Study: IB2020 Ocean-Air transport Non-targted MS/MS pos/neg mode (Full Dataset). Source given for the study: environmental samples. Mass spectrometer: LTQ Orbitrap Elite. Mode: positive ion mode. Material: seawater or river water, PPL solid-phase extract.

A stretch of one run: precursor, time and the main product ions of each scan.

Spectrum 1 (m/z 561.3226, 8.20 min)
{561.3218, 100}

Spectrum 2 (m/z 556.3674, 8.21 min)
{104.0011, 18}
{108.9733, 16}
{133.8754, 19}
{144.9392, 16}
{257.1732, 100}
{352.8158, 18}
{407.9261, 17}
{503.7289, 25}
{546.3472, 16}
{551.9848, 16}

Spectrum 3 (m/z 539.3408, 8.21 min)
{89.0595, 4}
{133.0856, 3}
{153.1265, 2}
{243.1592, 5}
{257.1732, 100}
{287.1841, 2}
{411.2302, 5}
{527.9932, 3}

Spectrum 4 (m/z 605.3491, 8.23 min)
{605.3476, 100}

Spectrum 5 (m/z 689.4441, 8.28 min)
{150.0035, 45}
{160.9711, 44}
{226.2128, 52}
{243.1245, 44}
{334.9260, 46}
{515.9954, 45}
{558.6109, 47}
{559.2249, 65}
{598.0901, 47}
{672.4325, 100}

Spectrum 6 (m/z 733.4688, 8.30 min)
{733.4678, 100}
{733.5804, 3}
{733.6303, 4}

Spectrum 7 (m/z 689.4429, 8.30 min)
{134.1397, 1}
{173.8143, 1}
{264.8047, 1}
{264.8570, 1}
{319.3318, 1}
{333.1126, 1}
{376.2019, 1}
{545.0000, 1}
{644.6801, 1}
{689.4404, 100}

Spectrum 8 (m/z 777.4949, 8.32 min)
{777.4922, 100}

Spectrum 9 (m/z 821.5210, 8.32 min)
{821.5181, 100}
{821.6490, 3}
{821.7114, 3}

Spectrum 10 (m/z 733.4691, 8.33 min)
{733.4664, 100}
{733.6292, 3}

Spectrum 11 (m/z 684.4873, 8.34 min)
{89.0596, 8}
{117.0130, 5}
{133.0851, 5}
{234.7378, 5}
{268.7017, 5}
{323.2559, 100}
{379.7788, 5}
{461.9133, 5}
{543.3838, 5}
{600.1960, 5}

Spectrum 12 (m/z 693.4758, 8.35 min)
{80.0278, 9}
{107.0860, 12}
{172.9729, 10}
{212.9232, 9}
{270.1626, 10}
{323.2559, 100}
{325.8687, 9}
{366.2406, 17}
{367.2439, 9}
{437.2287, 10}

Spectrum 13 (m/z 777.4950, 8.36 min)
{777.4924, 100}
{777.6141, 4}
{777.6688, 4}

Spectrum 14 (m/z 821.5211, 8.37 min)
{821.5189, 100}
{821.6497, 5}
{821.7121, 4}

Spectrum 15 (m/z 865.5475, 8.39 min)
{865.5454, 100}

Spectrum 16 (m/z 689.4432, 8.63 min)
{626.0903, 1}
{689.4405, 100}

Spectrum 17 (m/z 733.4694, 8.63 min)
{60.0786, 1}
{124.9564, 1}
{141.8867, 1}
{198.9256, 1}
{317.3581, 1}
{357.9212, 1}
{363.1721, 1}
{375.2198, 1}
{375.6967, 1}
{733.4656, 100}

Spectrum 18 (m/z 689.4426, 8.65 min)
{503.2796, 1}
{589.3534, 1}
{689.4408, 100}

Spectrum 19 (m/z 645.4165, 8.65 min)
{104.1063, 1}
{475.2383, 1}
{489.2261, 1}
{545.3229, 1}
{645.4149, 100}

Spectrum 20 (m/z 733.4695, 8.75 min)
{733.4666, 100}

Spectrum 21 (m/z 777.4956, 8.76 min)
{104.1059, 1}
{479.2387, 1}
{777.4924, 100}

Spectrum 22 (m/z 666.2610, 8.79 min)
{51.9911, 10}
{71.0998, 9}
{78.0722, 9}
{104.1061, 38}
{184.0724, 100}
{280.0299, 16}
{386.3704, 10}
{400.6888, 9}
{481.9761, 10}
{535.5385, 10}

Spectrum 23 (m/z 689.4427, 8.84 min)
{176.8423, 1}
{689.4412, 100}

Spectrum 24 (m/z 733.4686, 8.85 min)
{77.9981, 1}
{104.1064, 1}
{184.0727, 1}
{189.9732, 1}
{263.0388, 1}
{435.2175, 2}
{437.2349, 1}
{621.6469, 1}
{640.3492, 1}
{733.4676, 100}

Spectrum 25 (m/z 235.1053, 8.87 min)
{111.0529, 21}
{151.0382, 55}
{152.0414, 2}
{235.1050, 100}

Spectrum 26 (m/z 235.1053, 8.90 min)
{111.0529, 17}
{151.0382, 45}
{152.0415, 1}
{235.1050, 100}

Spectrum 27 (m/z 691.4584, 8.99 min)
{691.4560, 100}
{691.5580, 3}

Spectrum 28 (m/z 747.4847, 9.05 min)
{717.4678, 1}
{747.4819, 100}

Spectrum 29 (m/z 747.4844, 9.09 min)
{713.4246, 1}
{747.4820, 100}

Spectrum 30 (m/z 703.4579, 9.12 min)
{703.4563, 100}

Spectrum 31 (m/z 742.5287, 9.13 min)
{104.1061, 28}
{133.0850, 21}
{305.2451, 21}
{323.2563, 100}

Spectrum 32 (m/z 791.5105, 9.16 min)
{463.2485, 1}
{757.4677, 2}
{791.5085, 100}

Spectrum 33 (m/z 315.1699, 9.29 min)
{114.9607, 3}
{116.9732, 2}
{153.1015, 3}
{154.1077, 44}
{155.1113, 3}
{170.0848, 81}
{171.0883, 6}
{181.0858, 2}
{186.1639, 4}
{315.1695, 100}

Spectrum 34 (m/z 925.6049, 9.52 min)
{925.6011, 100}
{925.7567, 4}
{925.8313, 5}

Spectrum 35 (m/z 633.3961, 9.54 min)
{75.0353, 11}
{200.0124, 9}
{303.2440, 10}
{316.2865, 11}
{339.9600, 11}
{383.0927, 9}
{397.4553, 9}
{461.2392, 9}
{556.5734, 10}
{617.3826, 100}

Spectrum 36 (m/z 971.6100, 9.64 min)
{139.2423, 3}
{206.4900, 3}
{971.6057, 100}

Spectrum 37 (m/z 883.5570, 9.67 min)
{184.0714, 1}
{883.5533, 100}

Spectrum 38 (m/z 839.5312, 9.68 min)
{839.5283, 100}
{839.6637, 3}
{839.7280, 3}

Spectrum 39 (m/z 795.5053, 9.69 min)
{795.5022, 100}
{795.6315, 3}
{795.6848, 4}

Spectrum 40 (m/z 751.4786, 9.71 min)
{751.4764, 100}
{751.5909, 4}
{751.6449, 4}

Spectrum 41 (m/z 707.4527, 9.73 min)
{707.4506, 100}

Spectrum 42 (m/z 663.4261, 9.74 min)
{124.9987, 1}
{663.4247, 100}

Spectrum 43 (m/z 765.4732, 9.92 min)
{152.0167, 85}
{159.0880, 85}
{168.9010, 78}
{336.3080, 92}
{515.3226, 100}

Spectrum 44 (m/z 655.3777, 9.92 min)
{323.0854, 4}
{367.1103, 16}
{411.1373, 5}
{455.1622, 51}
{487.3561, 5}
{513.3759, 13}
{557.3982, 4}
{575.4092, 100}
{576.4129, 5}
{637.3636, 7}

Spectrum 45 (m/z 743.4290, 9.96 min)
{323.0857, 9}
{367.1087, 11}
{411.1373, 10}
{455.1631, 9}
{531.3806, 11}
{543.2145, 31}
{601.4257, 15}
{663.4610, 71}
{725.4208, 9}
{743.4240, 100}

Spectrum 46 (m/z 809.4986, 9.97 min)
{105.7008, 90}
{206.4855, 100}

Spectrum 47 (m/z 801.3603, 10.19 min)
{84.9728, 8}
{312.7561, 7}
{331.7297, 7}
{388.3866, 7}
{515.3378, 11}
{544.3783, 7}
{670.1838, 8}
{673.4458, 100}
{705.9569, 8}
{737.3090, 8}

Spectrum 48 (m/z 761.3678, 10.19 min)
{73.8795, 61}
{167.0111, 55}
{219.1931, 63}
{342.9514, 55}
{473.3434, 100}
{519.0469, 61}
{556.5948, 58}
{583.5182, 55}
{683.2479, 63}
{729.6872, 58}

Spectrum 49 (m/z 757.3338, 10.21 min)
{629.4206, 100}
{629.5101, 3}
{630.4240, 88}
{630.5141, 3}
{631.4263, 21}

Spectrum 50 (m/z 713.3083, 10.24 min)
{586.3972, 100}
{587.3974, 38}

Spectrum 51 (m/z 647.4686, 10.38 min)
{646.4283, 2}
{647.4670, 100}
{647.6017, 3}

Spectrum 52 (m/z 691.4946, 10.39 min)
{690.3939, 2}
{690.4651, 2}
{691.4922, 100}

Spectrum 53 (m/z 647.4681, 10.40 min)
{71.9774, 1}
{647.4662, 100}

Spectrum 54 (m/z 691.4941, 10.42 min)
{197.2181, 1}
{263.1272, 1}
{418.1664, 1}
{437.3582, 1}
{605.5355, 1}
{691.4921, 100}

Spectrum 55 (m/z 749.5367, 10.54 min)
{749.5341, 100}

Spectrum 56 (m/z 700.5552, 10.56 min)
{699.4612, 69}
{700.4648, 100}

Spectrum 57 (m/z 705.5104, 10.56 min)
{705.5085, 100}
{705.6133, 3}
{705.6616, 3}

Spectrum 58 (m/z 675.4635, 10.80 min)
{675.4982, 100}

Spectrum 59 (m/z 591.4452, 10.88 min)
{89.0593, 16}
{109.0812, 15}
{165.0156, 14}
{192.1431, 15}
{211.2550, 15}
{286.8795, 16}
{309.2770, 100}
{332.3742, 17}
{343.6596, 25}
{570.0492, 18}

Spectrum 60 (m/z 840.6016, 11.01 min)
{89.0590, 3}
{99.0797, 5}
{109.1003, 3}
{133.0849, 3}
{183.1369, 4}
{199.1316, 100}
{227.1990, 22}
{271.1885, 4}
{299.2561, 25}
{497.3802, 5}

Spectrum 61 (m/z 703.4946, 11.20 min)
{703.5176, 100}
{703.6815, 3}

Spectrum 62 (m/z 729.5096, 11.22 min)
{729.5085, 100}

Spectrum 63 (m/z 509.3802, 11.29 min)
{89.0593, 1}
{133.0849, 1}
{227.1995, 11}
{509.3791, 100}

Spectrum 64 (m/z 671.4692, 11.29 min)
{471.2892, 1}
{671.4667, 100}

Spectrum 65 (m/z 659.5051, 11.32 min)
{659.5035, 100}

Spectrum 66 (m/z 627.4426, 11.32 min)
{427.2648, 1}
{627.4405, 100}

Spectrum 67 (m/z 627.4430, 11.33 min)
{627.4408, 100}

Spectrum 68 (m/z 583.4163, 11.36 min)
{583.4148, 100}

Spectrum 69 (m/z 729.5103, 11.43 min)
{529.3300, 1}
{729.5076, 100}

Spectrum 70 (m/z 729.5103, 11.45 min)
{529.3295, 1}
{729.5078, 100}

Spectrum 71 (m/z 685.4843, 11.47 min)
{485.3048, 1}
{685.4813, 100}

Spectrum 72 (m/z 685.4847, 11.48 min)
{485.3050, 1}
{685.4817, 100}

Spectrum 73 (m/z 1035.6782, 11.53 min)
{71.0857, 85}
{181.0422, 100}
{186.9576, 79}
{192.7899, 98}
{297.1493, 84}
{436.9030, 86}
{512.1582, 83}
{517.6086, 92}
{728.3516, 83}
{1025.7323, 85}

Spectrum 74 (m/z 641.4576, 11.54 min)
{441.2792, 1}
{641.4556, 100}

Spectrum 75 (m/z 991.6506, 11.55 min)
{68.0785, 82}
{126.8864, 82}
{162.9262, 79}
{187.1666, 77}
{240.0454, 83}
{259.0256, 98}
{539.4258, 87}
{845.8561, 100}

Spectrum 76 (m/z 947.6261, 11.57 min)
{61.9059, 1}
{84.1061, 1}
{283.7566, 1}
{457.2721, 1}
{483.5729, 1}
{501.2971, 2}
{567.3685, 1}
{679.2096, 1}
{820.1324, 1}
{947.6215, 100}

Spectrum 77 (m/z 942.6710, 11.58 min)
{227.1992, 100}
{285.2033, 5}

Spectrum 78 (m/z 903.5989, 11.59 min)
{65.0763, 1}
{143.8199, 1}
{310.0702, 1}
{397.4146, 1}
{457.2704, 2}
{467.8971, 1}
{501.2965, 1}
{603.1296, 1}
{676.4352, 1}
{903.5953, 100}

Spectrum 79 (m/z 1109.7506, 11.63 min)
{141.8534, 6}
{171.9291, 5}
{181.8590, 6}
{307.1241, 5}
{361.6883, 5}
{797.0226, 6}
{935.3139, 6}
{1068.7014, 9}
{1069.7036, 12}
{1109.7448, 100}

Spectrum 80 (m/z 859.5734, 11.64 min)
{182.8403, 1}
{254.9799, 1}
{380.1009, 1}
{457.2716, 2}
{490.8679, 1}
{502.2992, 2}
{568.6106, 1}
{736.0466, 1}
{755.6437, 1}
{859.5698, 100}

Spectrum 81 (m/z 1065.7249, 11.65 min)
{1065.7201, 100}
{1065.9146, 4}
{1066.0013, 4}

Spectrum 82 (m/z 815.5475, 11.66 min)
{75.9206, 1}
{374.7186, 1}
{413.2460, 2}
{442.1769, 1}
{457.2746, 2}
{458.2775, 2}
{464.1576, 1}
{501.2966, 3}
{636.7174, 1}
{815.5437, 100}

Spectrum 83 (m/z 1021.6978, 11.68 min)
{1021.6945, 100}
{1021.8753, 5}
{1021.9597, 4}

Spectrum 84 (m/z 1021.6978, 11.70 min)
{116.9371, 15}
{182.0320, 13}
{237.2227, 13}
{331.2513, 14}
{420.6961, 18}
{423.9647, 15}
{513.3127, 14}
{732.1144, 14}
{1011.1108, 15}
{1021.6923, 100}

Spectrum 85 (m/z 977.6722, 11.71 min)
{977.6678, 100}
{977.8340, 6}
{977.9182, 4}

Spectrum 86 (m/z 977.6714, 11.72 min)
{977.6685, 100}
{977.8383, 4}
{977.9189, 4}

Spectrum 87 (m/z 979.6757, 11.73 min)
{977.6672, 100}
{977.9171, 3}
{979.6730, 64}

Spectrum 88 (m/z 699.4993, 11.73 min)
{499.3208, 2}
{527.3517, 1}
{555.3818, 1}
{699.4968, 100}

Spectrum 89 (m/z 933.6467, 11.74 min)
{933.6420, 100}
{933.8006, 4}
{933.8754, 4}

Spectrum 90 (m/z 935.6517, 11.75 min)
{933.6415, 100}
{933.7999, 4}
{933.8749, 3}
{935.6473, 67}

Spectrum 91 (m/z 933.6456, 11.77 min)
{933.6426, 100}
{933.7985, 5}
{933.8767, 4}

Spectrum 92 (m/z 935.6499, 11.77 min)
{933.6420, 100}
{933.7974, 5}
{933.8749, 4}
{935.6481, 71}

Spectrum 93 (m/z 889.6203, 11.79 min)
{889.6171, 100}
{889.7632, 5}
{889.8350, 4}

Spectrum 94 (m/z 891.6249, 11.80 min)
{889.6160, 100}
{889.7621, 5}
{889.8329, 4}
{891.6219, 76}

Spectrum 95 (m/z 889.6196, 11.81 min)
{889.6166, 100}
{889.7662, 3}
{889.8343, 3}

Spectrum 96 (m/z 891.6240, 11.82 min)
{889.6163, 100}
{889.7631, 4}
{891.6223, 87}

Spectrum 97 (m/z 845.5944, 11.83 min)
{845.5904, 100}

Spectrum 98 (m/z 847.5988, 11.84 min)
{845.5900, 100}
{845.7274, 4}
{845.7904, 4}
{847.5958, 75}

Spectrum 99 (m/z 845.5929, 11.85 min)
{845.5906, 100}

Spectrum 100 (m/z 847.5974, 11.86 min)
{845.5903, 100}
{845.7273, 4}
{847.5961, 78}

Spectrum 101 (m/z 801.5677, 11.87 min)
{801.5649, 100}

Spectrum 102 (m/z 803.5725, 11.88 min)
{801.5645, 100}
{801.6916, 4}
{803.5702, 87}

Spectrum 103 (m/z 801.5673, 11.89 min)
{801.5645, 100}

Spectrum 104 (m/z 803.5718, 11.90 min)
{801.5641, 100}
{803.5698, 87}

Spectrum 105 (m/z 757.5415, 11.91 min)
{557.3617, 1}
{757.5382, 100}

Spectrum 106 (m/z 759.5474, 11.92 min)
{757.5392, 76}
{759.5452, 100}

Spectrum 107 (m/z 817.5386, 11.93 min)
{757.5383, 100}
{759.5431, 40}
{817.5351, 21}

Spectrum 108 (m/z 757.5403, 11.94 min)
{757.5388, 100}

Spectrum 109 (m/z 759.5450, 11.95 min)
{757.5390, 72}
{759.5447, 100}

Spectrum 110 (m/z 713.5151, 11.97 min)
{713.5131, 100}

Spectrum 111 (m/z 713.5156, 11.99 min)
{713.5128, 100}

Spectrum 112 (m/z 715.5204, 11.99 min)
{713.5117, 43}
{715.5179, 100}

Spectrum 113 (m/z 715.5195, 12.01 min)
{713.5125, 32}
{715.5186, 100}

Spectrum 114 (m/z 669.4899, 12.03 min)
{669.4877, 100}
{669.6298, 3}

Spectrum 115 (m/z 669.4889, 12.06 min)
{669.4868, 100}

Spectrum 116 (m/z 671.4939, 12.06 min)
{670.4898, 87}
{670.5868, 3}
{670.6315, 3}
{671.4927, 100}
{671.5912, 3}
{671.6352, 3}

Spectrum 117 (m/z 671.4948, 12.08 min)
{470.3153, 1}
{671.4936, 100}

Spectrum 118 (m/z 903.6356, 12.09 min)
{206.4832, 3}
{903.6313, 100}
